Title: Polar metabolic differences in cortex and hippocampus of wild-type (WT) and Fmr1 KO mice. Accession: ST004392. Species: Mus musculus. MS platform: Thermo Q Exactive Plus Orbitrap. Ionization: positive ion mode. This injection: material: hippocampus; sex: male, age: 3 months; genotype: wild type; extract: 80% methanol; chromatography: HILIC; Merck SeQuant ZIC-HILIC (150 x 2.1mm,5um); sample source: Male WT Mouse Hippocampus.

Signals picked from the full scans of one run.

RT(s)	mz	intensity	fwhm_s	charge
697	765.170	8.7e5	6	-
697	672.697	7.5e5	13	-
697	821.850	6.0e5	14	3
697	964.647	5.9e5	13	-
697	696.218	5.0e5	12	-
697	742.597	4.7e5	10	-
697	853.498	4.2e5	17	-
697	740.166	4.1e5	9	1
697	765.516	3.9e5	6	-
697	822.109	3.7e5	13	-
697	693.187	3.5e5	14	-
697	716.257	3.5e5	20	-
697	853.690	3.2e5	10	-
697	853.382	3.1e5	12	-
697	764.688	3.1e5	10	-
697	693.060	3.0e5	12	-
697	693.874	2.8e5	19	-
697	693.155	2.8e5	19	-
697	424.102	2.7e5	17	-
697	693.906	2.5e5	14	-
697	715.611	2.5e5	10	-
698	716.063	8.8e5	14	-
698	672.758	7.9e5	13	-
698	768.098	7.3e5	9	-
698	792.677	7.0e5	14	-
698	718.676	6.7e5	9	-
698	652.941	6.2e5	9	-
698	924.578	5.8e5	12	-
698	795.532	5.3e5	7	-
698	890.795	5.0e5	9	-
698	924.704	5.0e5	7	-
698	672.818	4.6e5	16	-
698	795.461	4.4e5	7	-
698	739.232	4.2e5	14	-
698	853.419	3.7e5	17	-
698	742.564	3.4e5	17	-
698	653.060	3.1e5	14	-
698	932.884	3.0e5	12	-
698	739.331	2.9e5	14	-
698	655.265	2.8e5	7	-
698	675.273	2.4e5	13	-
698	714.893	2.0e5	41	-
698	718.481	1.8e5	9	-
699	765.447	9.9e5	16	-
699	765.274	8.8e5	16	-
699	739.698	8.2e5	16	3
699	672.210	3.7e5	17	-
699	693.218	3.5e5	16	-
699	718.546	2.7e5	16	-
699	715.060	2.4e5	12	-
699	795.426	1.9e5	7	-
701	742.531	7.9e5	6	-
701	693.531	7.9e5	14	-
701	341.003	7.3e5	23	-
701	718.610	5.8e5	9	-
701	792.425	3.0e5	14	-
701	675.089	2.5e5	10	-
701	652.736	2.1e5	10	-
701	795.568	1.8e5	10	-
702	742.497	4.9e5	7	-
702	768.170	3.7e5	10	-
702	840.449	2.9e5	14	-
702	764.861	2.0e5	10	-
702	884.998	2.0e5	44	-
704	716.128	4.4e5	16	-
704	696.249	3.4e5	14	-
704	989.055	2.9e5	26	-
704	742.632	2.7e5	13	-
704	768.031	2.7e5	14	-
704	742.699	2.7e5	7	-
704	768.135	2.6e5	20	-
704	933.442	2.3e5	22	-
704	742.397	1.9e5	10	-
705	340.019	6.4e5	16	-
705	215.154	4.8e5	12	-
705	718.578	2.7e5	12	-
707	406.145	4.8e5	20	-
707	189.135	3.0e5	20	-
708	322.993	5.4e5	20	-
708	205.118	2.0e5	20	-
708	935.052	1.7e5	19	-
710	840.548	2.9e5	16	-
710	650.975	2.1e5	67	-
711	340.063	5.8e5	25	-
711	672.758	3.0e5	7	-
711	740.365	2.0e5	10	-
712	306.075	3.2e5	16	-
714	884.841	2.9e5	20	-
714	845.965	1.1e5	16	-
715	884.946	2.0e5	33	-
715	148.060	1.7e5	39	-
715	840.349	1.5e5	13	-
717	739.832	3.4e5	10	-
717	545.966	1.9e5	17	-
717	310.087	1.6e5	36	-
717	659.825	1.5e5	35	-
717	765.170	1.4e5	12	-
717	98.097	1.0e5	16	-
718	769.332	2.6e5	13	-
720	372.035	2.0e5	22	-
720	987.760	1.7e5	15	-
720	545.981	1.1e5	15	-
721	250.038	3.5e5	20	-
721	158.173	2.2e5	93	-
721	769.423	1.5e5	20	-
723	405.009	2.6e5	20	-
724	146.980	2.1e5	38	-
724	792.747	1.5e5	16	-
724	989.877	1.0e5	10	-
726	840.500	1.7e5	20	-
726	137.046	9.4e4	32	-
727	152.057	2.0e5	46	-
727	864.355	1.6e5	12	-
727	201.160	8.6e4	13	-
727	176.961	8.1e4	12	-
730	203.150	1.3e5	15	-
730	659.670	1.0e5	15	-
731	650.898	1.7e5	38	-
731	987.695	1.0e5	13	-
731	284.197	9.2e4	13	-
734	325.160	5.1e5	20	-
734	234.077	1.8e5	64	-
734	487.213	1.2e5	13	-
734	142.948	1.1e5	20	-
736	714.474	1.6e5	20	-
737	651.206	1.4e5	20	-
737	659.978	1.4e5	36	-
737	840.349	9.6e4	7	-
739	769.058	1.9e5	64	-
739	659.748	1.6e5	25	-
739	779.610	1.3e5	16	-
740	884.840	4.2e5	38	-
740	92.037	1.5e5	192	-
742	693.560	1.6e5	13	-
743	988.819	6.9e5	14	-
743	714.558	3.4e5	17	-
743	765.204	1.9e5	26	-
743	225.131	1.2e5	32	-
743	228.232	1.1e5	33	-
744	988.997	3.9e5	10	-
744	191.077	2.7e5	35	-
744	989.054	2.6e5	14	-
744	769.151	2.6e5	28	-
744	147.106	2.2e5	10	-
746	714.726	3.2e5	20	-
746	740.172	2.0e5	16	-
746	140.143	1.3e5	67	-
747	169.095	8.4e5	32	-
747	232.165	8.1e5	23	-
747	932.827	3.1e5	7	-
747	704.887	2.9e5	14	-
747	932.997	2.5e5	16	-
747	200.139	1.4e5	13	-
747	765.272	1.1e5	12	-
749	988.406	6.8e5	10	-
749	704.972	2.7e5	28	3
749	650.897	1.9e5	36	-
749	716.096	1.5e5	16	-
749	260.171	1.2e5	13	-
750	714.642	4.4e5	14	-
750	705.055	3.2e5	48	3
750	651.052	2.6e5	33	-
750	130.082	2.4e5	19	-
750	932.607	1.6e5	10	-
752	218.186	1.1e6	32	-
752	651.129	1.8e5	44	-
753	933.551	6.0e5	12	-
753	358.200	5.3e5	25	-
753	769.241	2.6e5	29	-
753	714.809	2.3e5	42	-
753	112.076	2.3e5	26	-
753	822.106	1.4e5	12	-
755	148.110	3.6e5	22	-
755	147.118	2.8e5	16	-
755	705.472	2.3e5	29	-
755	101.108	1.6e5	25	-
756	468.182	3.3e5	14	-
756	739.864	2.5e5	17	-
756	739.930	2.2e5	19	-
756	173.128	2.2e5	20	-
756	130.090	1.8e5	23	-
756	792.606	1.5e5	12	-
756	219.190	1.1e5	19	-
757	304.066	7.7e5	17	-
757	367.134	6.2e5	17	-
757	360.032	3.7e5	16	-
757	276.071	2.9e5	17	-
757	286.055	2.5e5	20	-
757	884.945	2.5e5	14	-
757	147.108	2.4e5	13	-
757	247.178	2.1e5	22	-
759	933.607	6.0e5	12	-
759	884.787	4.9e5	45	-
759	705.222	4.6e5	32	-
759	884.997	2.5e5	17	-
759	194.045	2.5e5	17	-
759	128.071	1.3e5	30	-
759	97.992	1.1e5	23	-
760	933.496	3.4e5	17	-
760	345.062	2.0e5	20	-
